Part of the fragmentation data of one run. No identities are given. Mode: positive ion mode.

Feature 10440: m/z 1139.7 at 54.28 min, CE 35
strong (>30%): 1081.5 1121.5
medium (5-30%): 1082.6 1010.4 1053.5
weak (<5%): 1122.5 1111.5 914.5 879.5

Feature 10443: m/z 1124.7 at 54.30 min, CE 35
strong (>30%): 1066.6
medium (5-30%): 1106.5 1065.6 995.6 1067.6 1038.6
weak (<5%): 1105.6 864.5 949.6 994.5 1107.6 863.5 1096.8 1096.1

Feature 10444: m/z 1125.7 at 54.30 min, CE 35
strong (>30%): 1067.6 1066.8
medium (5-30%): 1107.6 1066.0 996.6 1039.7 1106.6
weak (<5%): 1097.5 1068.5 995.6 865.5 864.4 950.5 1038.7

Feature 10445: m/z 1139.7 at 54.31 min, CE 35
strong (>30%): 1081.5 1121.5
medium (5-30%): 1082.5
weak (<5%): 1010.5 1053.5 1122.6 879.4 1111.5 914.5 1077.5

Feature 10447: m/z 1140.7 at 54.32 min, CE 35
strong (>30%): 1082.5 1081.6 1122.6
medium (5-30%): 1121.5 1083.5 1054.7
weak (<5%): 1011.5 1010.4 1112.6 1053.7 1123.7 914.5 915.5 879.5

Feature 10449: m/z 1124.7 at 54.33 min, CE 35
strong (>30%): 1066.5 1065.6
medium (5-30%): 1106.5 1105.5 995.5 1038.6 1067.5
weak (<5%): 994.5 864.4 1037.6 1096.6 863.4 1062.6 949.5

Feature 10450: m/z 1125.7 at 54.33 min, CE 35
strong (>30%): 1067.6
medium (5-30%): 1107.6 1066.5 996.6 1068.6
weak (<5%): 1039.5 1106.8 995.7 1097.7 865.5 1038.7 1063.7 950.6 1097.0

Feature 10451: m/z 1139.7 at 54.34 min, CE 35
strong (>30%): 1081.5 1121.5
medium (5-30%): 1082.6 1010.5
weak (<5%): 1053.5 1122.6 914.5 1111.5 879.3

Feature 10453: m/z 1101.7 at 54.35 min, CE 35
strong (>30%): 665.3
medium (5-30%): 1083.6 485.2 647.3 1043.4 607.1 486.3 988.5 339.1 891.2 970.4 504.2
weak (<5%): 514.2 745.4

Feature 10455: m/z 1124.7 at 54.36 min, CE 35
strong (>30%): 1065.6 1066.6
medium (5-30%): 1105.6 1106.6 994.6 995.6 1038.6 1037.6
weak (<5%): 863.4 1095.6 864.4 1096.5 1067.5 948.5

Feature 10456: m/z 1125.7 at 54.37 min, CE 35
strong (>30%): 1067.5 1066.5
medium (5-30%): 1107.6 1106.6 996.5 995.5 1039.6
weak (<5%): 1097.5 1068.5 1038.6 865.4 864.4 1096.5 1063.7

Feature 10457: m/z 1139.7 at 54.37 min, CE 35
strong (>30%): 1081.5 1121.5
medium (5-30%): 1082.5
weak (<5%): 1010.4 1053.5 1122.6 1111.6 879.4 1077.5 914.5

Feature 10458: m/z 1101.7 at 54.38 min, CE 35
strong (>30%): 665.2 647.2
medium (5-30%): 1083.5 485.2 486.1 1043.5 607.4 891.4 339.2 745.2 504.2
weak (<5%): 988.3 598.2 632.2

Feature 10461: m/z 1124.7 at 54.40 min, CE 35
strong (>30%): 1066.5 1065.5
medium (5-30%): 1106.6 1105.7 995.5 1067.6 1038.6
weak (<5%): 864.5 994.5 1037.5 1096.6 899.6 949.6 863.5

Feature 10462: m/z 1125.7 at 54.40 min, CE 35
strong (>30%): 1067.6 1066.7 1107.6
medium (5-30%): 1106.7 996.6 1039.6 1068.7
weak (<5%): 995.6 1065.9 1097.6 1038.6 865.4 950.5 1063.5

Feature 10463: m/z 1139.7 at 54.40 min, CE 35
strong (>30%): 1081.5 1121.5
medium (5-30%): 1082.5 1010.4 1053.5
weak (<5%): 1122.6 1111.6 879.4 914.5 1093.7

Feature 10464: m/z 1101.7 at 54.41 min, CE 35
strong (>30%): 665.2
medium (5-30%): 647.4 1083.5 485.2 1043.3 486.3 607.4 504.1 970.3
weak (<5%): 892.2 891.5 988.3 1073.5 391.4

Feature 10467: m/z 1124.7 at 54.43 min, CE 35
strong (>30%): 1066.6 1065.8
medium (5-30%): 1106.6 1105.7 1067.6 995.6 1038.6
weak (<5%): 864.4 994.5 949.7 1096.0 1096.7 863.3 1107.7

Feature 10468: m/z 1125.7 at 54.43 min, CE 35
strong (>30%): 1067.6
medium (5-30%): 1066.7 1107.7 1107.0 996.5 1039.5 1068.5
weak (<5%): 1097.6 865.5 995.3 950.6 1063.8 1108.6 864.5

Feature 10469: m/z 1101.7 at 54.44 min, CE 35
strong (>30%): 665.2 1083.6
medium (5-30%): 647.3 485.3 1043.4 607.3 486.3 970.4 339.2 988.5 891.5
weak (<5%): 391.2 632.3 834.2

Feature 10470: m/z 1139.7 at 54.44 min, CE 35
strong (>30%): 1081.5 1121.5
medium (5-30%): 1082.6
weak (<5%): 1010.5 1053.5 1111.5 1122.7 879.4 914.5 1077.5

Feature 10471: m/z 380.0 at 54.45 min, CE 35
strong (>30%): 312.0 311.2
medium (5-30%): 310.1

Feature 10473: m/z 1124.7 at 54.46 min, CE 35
strong (>30%): 1066.6 1065.6
medium (5-30%): 1106.6 1105.6 995.6 994.6 1038.6
weak (<5%): 1067.6 863.4 1037.6 1096.6 864.5 949.6 1095.6

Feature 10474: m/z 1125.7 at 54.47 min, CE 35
strong (>30%): 1067.6
medium (5-30%): 1107.6 1066.7 996.6 1039.6 1106.7
weak (<5%): 1068.6 1097.7 995.8 865.5 1038.8 1065.6 950.6 864.5

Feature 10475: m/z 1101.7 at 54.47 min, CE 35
strong (>30%): 665.3
medium (5-30%): 647.3 1083.4 485.3 1043.4 486.2 607.2 892.4 504.2 891.4 339.2 745.2
weak (<5%): 391.2 632.2

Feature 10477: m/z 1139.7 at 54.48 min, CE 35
strong (>30%): 1081.5 1121.5
medium (5-30%): 1082.4 1080.9 1010.5
weak (<5%): 1122.5 1053.5 1111.5 914.4 879.5

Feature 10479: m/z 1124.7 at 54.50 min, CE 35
strong (>30%): 1066.5 1065.6
medium (5-30%): 1105.5 1106.6 995.6 994.5 1038.7 1037.6 1067.6
weak (<5%): 863.4 1096.6 864.4 1095.6 898.4

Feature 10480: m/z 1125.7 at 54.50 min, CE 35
strong (>30%): 1067.5
medium (5-30%): 1066.5 1107.6 996.5 1106.7
weak (<5%): 1068.6 1097.7 1039.6 995.4 865.4 1038.8 950.5 1063.6 900.6

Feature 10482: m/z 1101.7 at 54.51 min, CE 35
strong (>30%): 665.2 647.2 1083.5
medium (5-30%): 485.3 1043.3 607.3 486.2 970.4 891.3 504.2 339.1 1073.3
weak (<5%): 514.3 892.4

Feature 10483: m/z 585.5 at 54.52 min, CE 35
strong (>30%): 567.4 493.4 475.3
medium (5-30%): 511.4 461.4 501.3 529.5 395.4 355.3 267.2 337.4 241.3 333.3 549.6

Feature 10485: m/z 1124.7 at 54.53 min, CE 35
strong (>30%): 1066.5 1065.5
medium (5-30%): 1106.6 1105.5 995.5 1067.6 994.5 1038.6
weak (<5%): 864.5 1096.5 1037.5 863.4 1107.6 1062.7

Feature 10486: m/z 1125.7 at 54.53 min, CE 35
strong (>30%): 1066.8 1067.6
medium (5-30%): 1107.6 1106.5 1066.1 995.7 996.6 1038.5 1039.7
weak (<5%): 1097.6 864.5 1068.5 865.5 1096.6

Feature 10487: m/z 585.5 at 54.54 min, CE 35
strong (>30%): 567.4 493.4
medium (5-30%): 475.4 511.4 529.4 501.3 549.5 487.4 473.4 515.4 461.4 337.3 457.4 231.2

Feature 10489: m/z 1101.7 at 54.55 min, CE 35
strong (>30%): 665.2 647.3
medium (5-30%): 1083.5 485.3 1043.4 486.2 607.3 891.6 504.3 536.2 632.3 339.2
weak (<5%): 514.2 372.2

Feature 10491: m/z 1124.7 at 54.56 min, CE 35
strong (>30%): 1066.6 1065.5
medium (5-30%): 1106.6 1105.5 995.6 1038.6 1067.5
weak (<5%): 994.5 864.4 1096.5 1037.5 863.4 1062.6 949.6

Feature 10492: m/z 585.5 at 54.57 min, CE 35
strong (>30%): 567.4 493.3
medium (5-30%): 511.4 475.4 529.5 501.4 487.4 355.3 515.3 307.1 549.5 489.3 461.3 395.4

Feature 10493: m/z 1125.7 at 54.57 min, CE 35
strong (>30%): 1067.5
medium (5-30%): 1066.5 1107.6 1107.0 996.5 1068.6 1039.6
weak (<5%): 1097.5 865.5 995.5 950.5 864.6 1063.5 900.6

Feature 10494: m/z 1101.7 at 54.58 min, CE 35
strong (>30%): 665.3
medium (5-30%): 647.3 1083.5 485.3 1043.4 607.2 486.3 339.2 504.3 970.4 891.4 892.5 632.3
weak (<5%): 372.3

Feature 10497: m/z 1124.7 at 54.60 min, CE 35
strong (>30%): 1066.6 1065.6
medium (5-30%): 1106.6 1105.6 995.6 994.6 1038.6 1067.5
weak (<5%): 864.5 1037.6 863.5 1096.7 898.5 1095.6

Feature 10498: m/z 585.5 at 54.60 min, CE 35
strong (>30%): 567.4 493.4
medium (5-30%): 475.3 511.4 501.5 487.3 529.4 473.4 549.4 461.4 337.4 515.5 447.4 335.4

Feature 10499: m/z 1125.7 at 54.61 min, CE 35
strong (>30%): 1067.5 1066.7
medium (5-30%): 1107.6 996.5 1106.8 1039.6 1068.5
weak (<5%): 1097.5 995.7 865.5 1065.7 1063.5 864.5 1038.7

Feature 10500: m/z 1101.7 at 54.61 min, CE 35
strong (>30%): 665.3 647.2 1083.5
medium (5-30%): 485.2 1043.2 891.4 607.2 339.2 486.1 988.4 504.3 892.3
weak (<5%): 970.5 514.3

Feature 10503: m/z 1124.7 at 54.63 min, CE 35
strong (>30%): 1066.5 1065.6
medium (5-30%): 1106.6 1105.6 995.5 994.6 1038.6 1037.6
weak (<5%): 863.4 1067.6 864.6 1096.6 1095.6 949.7

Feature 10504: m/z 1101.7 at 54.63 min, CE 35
strong (>30%): 665.2
medium (5-30%): 647.4 1083.6 485.2 607.4 1043.4 486.2 988.4
weak (<5%): 892.3 504.2 339.1 891.3 536.2 598.2

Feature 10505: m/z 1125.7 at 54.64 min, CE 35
strong (>30%): 1067.6
medium (5-30%): 1107.5 1066.6 1068.7 996.6 1039.7
weak (<5%): 1106.8 865.6 995.5 1097.6 1108.5 1063.6 1065.5 899.8

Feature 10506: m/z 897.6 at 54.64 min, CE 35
strong (>30%): 879.5 599.4
medium (5-30%): 880.6 600.5 861.6 597.5
weak (<5%): 601.4 525.7 767.5 337.3 319.3 862.7 617.5 503.4

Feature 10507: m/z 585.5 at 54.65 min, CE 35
strong (>30%): 567.5 493.5
medium (5-30%): 511.4 475.4 566.9 487.4 213.3 461.4 381.3 515.6 489.4 501.5 447.3 529.4

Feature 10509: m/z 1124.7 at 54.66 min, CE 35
strong (>30%): 1066.5 1065.6
medium (5-30%): 1106.6 1105.6 995.5 994.5 1038.5
weak (<5%): 1067.6 1037.6 863.4 864.5 1096.7 1095.6 949.6

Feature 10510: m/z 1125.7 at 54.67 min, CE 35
strong (>30%): 1067.6 1066.5
medium (5-30%): 1107.5 1106.5 995.6 996.6 1039.7
weak (<5%): 1068.5 1038.6 1097.6 865.5 864.4 1096.5 949.7

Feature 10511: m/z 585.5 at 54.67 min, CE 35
strong (>30%): 567.4 493.4
medium (5-30%): 511.4 475.4 529.4 337.2 213.2 381.4 487.4 473.3 335.2 461.3 549.4 355.3

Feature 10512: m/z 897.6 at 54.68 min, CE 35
strong (>30%): 879.5 599.4
medium (5-30%): 880.6 600.4 597.4 861.4
weak (<5%): 601.5 598.5 525.3 862.6 767.4 401.3 337.4 543.4

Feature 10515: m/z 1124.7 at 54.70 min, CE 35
strong (>30%): 1066.6
medium (5-30%): 1106.6 1065.6 995.5 1105.7 1067.6 1038.6
weak (<5%): 1096.6 864.5 949.5 994.5 1107.7 1062.5 863.4

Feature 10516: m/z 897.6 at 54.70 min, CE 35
strong (>30%): 879.5 599.4
medium (5-30%): 880.7 600.4 861.6 597.5
weak (<5%): 601.4 525.4 337.5 523.5 781.4 319.2 862.6 805.5

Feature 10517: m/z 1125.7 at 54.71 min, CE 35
strong (>30%): 1066.7 1067.6
medium (5-30%): 1107.6 1106.6 1066.0 995.6 996.5 1039.6 1038.6
weak (<5%): 1068.6 864.5 1096.7 1097.6 865.5

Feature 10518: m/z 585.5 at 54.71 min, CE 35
strong (>30%): 567.4 493.3
medium (5-30%): 475.4 511.4 309.2 487.4 501.3 549.4 213.3 461.4 253.2 409.3 489.3 295.3

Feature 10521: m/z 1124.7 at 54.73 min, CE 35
strong (>30%): 1066.6 1065.7
medium (5-30%): 1106.6 1105.6 995.5 1067.6 1038.6 994.5
weak (<5%): 864.5 1096.7 863.5 1037.6 949.5 1107.7

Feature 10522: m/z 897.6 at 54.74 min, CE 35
strong (>30%): 879.5 599.4
medium (5-30%): 880.7 600.4 597.4 861.5 601.4
weak (<5%): 598.8 337.2 862.5 525.6 615.4 543.4 544.8

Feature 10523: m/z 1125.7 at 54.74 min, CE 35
strong (>30%): 1067.6 1066.5
medium (5-30%): 1107.6 1106.6 996.5 1068.6 1039.6
weak (<5%): 995.5 1097.6 1038.6 865.4 864.4 1063.7 1108.7

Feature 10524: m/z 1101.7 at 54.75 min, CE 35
strong (>30%): 665.2 1083.5 647.3
medium (5-30%): 485.3 1043.3 607.2 970.4 745.0 892.4 339.2 988.5
weak (<5%): 391.2 504.3 891.3

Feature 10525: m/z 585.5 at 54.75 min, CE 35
strong (>30%): 567.4 493.5 475.4
medium (5-30%): 511.4 529.5 309.4 487.4 461.3 501.4 473.5 341.3 489.3 549.5 503.5

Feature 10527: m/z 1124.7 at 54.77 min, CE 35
strong (>30%): 1065.6 1066.6
medium (5-30%): 1106.6 1105.6 994.6 995.6 1037.6 1038.6
weak (<5%): 1067.6 1096.5 1095.5 864.5 863.5 949.6

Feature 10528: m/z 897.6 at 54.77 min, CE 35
strong (>30%): 879.5 599.3
medium (5-30%): 880.7 600.4 597.3 861.5 601.5
weak (<5%): 337.3 319.2 862.7 753.2 405.5 615.4 317.3

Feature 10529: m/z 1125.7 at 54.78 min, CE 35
strong (>30%): 1066.7 1067.6 1107.6
medium (5-30%): 1106.5 996.6 1065.9 1039.6 995.6 1038.4 1068.6
weak (<5%): 865.5 1096.7 864.5 1097.6

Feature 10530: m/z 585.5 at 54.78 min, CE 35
strong (>30%): 567.4 493.3 511.5
medium (5-30%): 475.4 487.3 515.3 529.5 501.4 473.4 461.4 489.4 309.3 355.4 255.3

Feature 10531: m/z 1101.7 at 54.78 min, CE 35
strong (>30%): 665.2 647.3
medium (5-30%): 1083.5 485.3 1043.5 607.3 486.3 891.5 339.1 391.2
weak (<5%): 892.4 988.4 632.0 504.4

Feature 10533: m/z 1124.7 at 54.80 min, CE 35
strong (>30%): 1066.6
medium (5-30%): 1065.7 1106.6 995.5 1067.6 1038.6
weak (<5%): 1105.8 864.4 1096.6 1107.6 863.5 949.6 994.5 899.5

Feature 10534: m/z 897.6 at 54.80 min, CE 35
strong (>30%): 879.5 599.4
medium (5-30%): 880.6 600.5 861.6 597.4
weak (<5%): 601.5 319.4 862.6 337.4 781.5 861.0 525.4 579.6

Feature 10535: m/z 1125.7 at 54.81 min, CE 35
strong (>30%): 1066.5 1067.6
medium (5-30%): 1106.7 1107.6 996.6 995.6 1039.6 1038.6
weak (<5%): 1097.7 864.5 1068.6 1096.5 865.5 949.5

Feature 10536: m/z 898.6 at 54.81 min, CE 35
strong (>30%): 880.6 600.4 599.6
medium (5-30%): 881.6 601.4 862.7 598.5 602.5
weak (<5%): 597.5 526.4 863.6 337.4 768.4 617.4

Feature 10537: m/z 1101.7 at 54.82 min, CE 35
strong (>30%): 665.3 647.3
medium (5-30%): 1083.5 485.4 1043.4 891.3 607.2 970.5 391.2 339.1
weak (<5%): 504.2 598.3 988.4 637.4

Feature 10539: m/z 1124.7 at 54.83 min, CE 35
strong (>30%): 1066.6
medium (5-30%): 1065.6 1106.6 995.5 1105.6 1038.5 1067.6
weak (<5%): 1096.6 994.5 864.5 949.6 1107.7 899.5 863.4

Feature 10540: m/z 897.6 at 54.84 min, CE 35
strong (>30%): 879.5 599.4
medium (5-30%): 880.7 600.4 597.4 601.4 861.6
weak (<5%): 862.7 317.4 337.4 617.4 263.4 339.4 615.5

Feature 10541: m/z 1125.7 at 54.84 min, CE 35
strong (>30%): 1067.6 1066.5
medium (5-30%): 1107.6 1106.7 996.6 1039.6 1068.5
weak (<5%): 1038.8 995.6 865.4 1097.5 864.5 1063.5 950.6

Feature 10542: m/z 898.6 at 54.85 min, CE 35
strong (>30%): 880.6 600.5 599.5
medium (5-30%): 881.7 862.5 598.6 601.5
weak (<5%): 597.3 863.7 768.5 602.6 338.4 474.5 526.6

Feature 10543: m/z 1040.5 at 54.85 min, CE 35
strong (>30%): 724.4 742.4 950.2 922.5 593.8 743.5 664.5 463.4 969.5 812.5 855.5 592.4
medium (5-30%): 813.8 445.2

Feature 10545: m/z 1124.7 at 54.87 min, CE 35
strong (>30%): 1066.6 1065.7
medium (5-30%): 1106.5 995.6 1105.5 1067.6 1038.6
weak (<5%): 1096.6 994.5 864.4 1062.7 949.7 1037.6 863.4

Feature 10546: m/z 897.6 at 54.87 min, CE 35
strong (>30%): 879.6 599.4
medium (5-30%): 880.6 600.4 861.5 601.4 597.4
weak (<5%): 862.5 525.3 337.3 602.5 319.2 507.5 753.6

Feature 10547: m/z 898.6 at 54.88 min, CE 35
strong (>30%): 880.5 600.4
medium (5-30%): 599.4 881.6 601.4 598.5 862.6
weak (<5%): 602.6 597.5 863.6 698.7 641.8 319.3 796.3

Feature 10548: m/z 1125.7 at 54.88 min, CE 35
strong (>30%): 1067.6
medium (5-30%): 1107.5 1066.7 996.5 1039.6 1068.6
weak (<5%): 1106.7 995.7 1097.6 1065.9 865.6 1038.8 950.6 1108.6

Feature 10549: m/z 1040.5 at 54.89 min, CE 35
strong (>30%): 881.2 664.2 814.5 933.7 755.3 766.3 529.2 710.2 1011.7 981.0 926.0
medium (5-30%): 982.5 948.7 798.2

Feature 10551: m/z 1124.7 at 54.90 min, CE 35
strong (>30%): 1066.6
medium (5-30%): 1106.6 1065.7 995.6 1038.6 1067.7
weak (<5%): 1105.7 864.5 1107.6 1096.7 949.6 1062.6 994.7 899.6

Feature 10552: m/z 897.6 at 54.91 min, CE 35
strong (>30%): 879.5 599.4
medium (5-30%): 880.5 600.4 861.5 597.5 601.5
weak (<5%): 767.5 862.7 337.4 543.6 781.6 795.7 319.2

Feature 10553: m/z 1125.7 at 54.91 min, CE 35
strong (>30%): 1067.6 1066.7
medium (5-30%): 1107.6 1106.6 996.5 1039.6 1065.6 995.5 1068.7
weak (<5%): 864.5 1038.4 1097.6 865.5 1096.7

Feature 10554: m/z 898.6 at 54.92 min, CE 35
strong (>30%): 880.5 600.4
medium (5-30%): 599.4 881.6 601.5 598.5 862.5
weak (<5%): 597.4 602.6 768.7 338.7 576.4 618.4 319.3

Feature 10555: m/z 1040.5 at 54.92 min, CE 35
strong (>30%): 933.5 1011.6 593.7 742.4 594.4 592.5 710.5 925.8 982.4 822.3 968.1 824.2 927.5 795.3

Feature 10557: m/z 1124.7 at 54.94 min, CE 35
strong (>30%): 1066.6
medium (5-30%): 1065.7 1106.6 995.6 1067.6 1038.6
weak (<5%): 1105.6 1096.6 994.5 1062.7 863.6 864.5 899.5 949.7

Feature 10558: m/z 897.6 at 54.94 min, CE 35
strong (>30%): 879.5 599.4
medium (5-30%): 880.7 600.5 597.5 861.6
weak (<5%): 601.4 337.3 781.4 615.4 543.2 767.6 862.7 525.6

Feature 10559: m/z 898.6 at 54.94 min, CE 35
strong (>30%): 880.5 600.4
medium (5-30%): 599.4 881.6 862.5 601.4 598.4
weak (<5%): 602.4 597.6 863.6 544.4 318.2 337.3 528.5

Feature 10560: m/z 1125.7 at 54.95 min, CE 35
strong (>30%): 1067.6 1066.7 1107.6
medium (5-30%): 1106.6 1065.9 996.5 995.6 1039.6 1068.7 1097.6
weak (<5%): 1038.7 864.5 1096.6 1063.7

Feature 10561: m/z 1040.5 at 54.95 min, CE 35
strong (>30%): 950.7 1011.5 665.8 531.3 711.4 752.2 794.4 947.4 981.8
medium (5-30%): 851.5 864.6 982.6 924.9 577.2

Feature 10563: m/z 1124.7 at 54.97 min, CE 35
strong (>30%): 1066.6 1065.5
medium (5-30%): 1106.6 1105.7 995.5 1067.6
weak (<5%): 994.5 1038.6 1096.6 864.4 949.7 863.5 1037.6 1062.6

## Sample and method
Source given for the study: Spinacia oleracea
MS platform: LTQ-FT (Thermo Fisher Scientific)
Sample: cultivar: Wasesaradaakari; treatment: normal film; tissue: leaf
Repository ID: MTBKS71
